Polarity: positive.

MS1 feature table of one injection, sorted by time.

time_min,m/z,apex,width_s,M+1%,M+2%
11.13,355.036,3.3e3,3,-,-
11.14,236.939,7.2e3,16,-,-
11.14,305.901,4.1e3,25,-,-
11.15,142.970,1.0e4,5,-,-
11.15,186.955,2.9e3,2,-,-
11.15,334.876,2.9e3,2,-,-
11.16,219.899,4.6e3,3,-,-
11.16,234.949,4.5e3,4,-,-
11.18,355.041,4.0e3,23,-,-
11.18,155.976,3.6e3,7,-,-
11.18,218.974,6.0e3,4,-,-
11.18,279.910,3.3e3,9,-,-
11.19,334.870,3.1e3,14,-,-
11.23,220.169,3.1e3,5,-,-
11.24,261.898,3.8e3,7,-,-
11.25,219.896,4.4e3,13,-,-
11.25,272.933,2.9e3,9,-,-
11.27,173.001,7.6e3,15,-,-
11.27,279.910,3.5e3,5,-,-
11.28,155.975,3.5e3,2,-,-
11.29,234.946,3.2e3,4,-,-
11.30,218.974,5.4e3,16,-,-
11.32,220.169,3.2e3,3,-,-
11.37,257.979,3.4e3,5,-,-
11.39,142.973,9.3e3,8,-,-
11.40,236.939,6.3e3,4,-,-
11.41,130.014,2.9e3,5,-,-
11.41,220.166,3.2e3,3,16,-
11.42,273.951,1.0e4,25,-,-
11.42,257.975,3.5e3,5,-,-
11.43,218.977,4.0e3,3,-,-
11.46,231.904,3.0e3,5,-,-
11.46,279.910,3.3e3,2,-,-
11.47,257.979,3.9e3,3,-,-
11.48,261.898,3.3e3,19,-,-
11.48,279.907,3.4e3,2,-,-
11.50,88.954,2.1e4,1,-,-
11.50,77.039,1.5e4,1,-,-
11.50,198.941,1.4e4,2,-,-
11.50,273.955,1.2e4,4,-,-
11.50,88.022,1.1e4,1,-,-
11.50,188.920,1.0e4,2,-,-
11.50,194.154,9.5e3,63,-,-
11.50,220.876,8.6e3,2,-,-
11.50,231.908,7.9e3,7,-,-
11.50,100.113,7.8e3,2,-,-
11.50,280.098,6.7e3,2,-,-
11.50,368.847,6.2e3,2,-,-
11.50,229.143,3.0e3,2,-,-
11.50,256.951,2.9e3,14,-,-
11.51,236.939,6.5e3,8,-,-
11.51,220.169,3.4e3,11,-,-
11.53,279.910,3.3e3,1,-,-
11.54,219.899,3.7e3,2,-,-
11.54,272.933,3.3e3,20,-,-
11.57,260.922,3.0e3,3,-,-
11.60,219.899,3.7e3,3,-,-
11.61,130.015,3.2e3,7,-,-
11.61,220.163,3.3e3,3,-,-
11.63,236.936,5.3e3,2,-,-
11.65,257.975,4.1e3,9,-,-
11.67,112.006,3.5e3,2,-,-
11.67,130.014,3.2e3,2,-,-
11.68,218.977,3.7e3,3,-,-
11.70,126.989,3.3e3,13,-,-
11.70,272.933,3.2e3,6,-,-
11.73,279.907,3.6e3,13,-,-
11.74,236.939,5.3e3,11,-,-
11.76,241.976,2.9e3,3,-,-
11.76,220.166,3.5e3,4,-,-
11.76,261.895,3.0e3,3,-,-
11.77,231.907,3.8e3,4,-,-
11.78,271.913,6.5e3,7,-,-
11.78,231.904,3.3e3,3,-,-
11.80,271.916,6.3e3,3,-,-
11.81,273.955,1.1e4,3,-,-
11.82,274.965,2.9e3,14,-,-
11.83,236.936,5.1e3,2,-,-
11.84,273.951,1.1e4,2,-,-
11.85,231.907,3.6e3,4,-,-
11.85,220.169,3.5e3,1,-,-
11.85,112.957,3.0e3,2,-,-
11.87,273.955,1.2e4,2,-,-
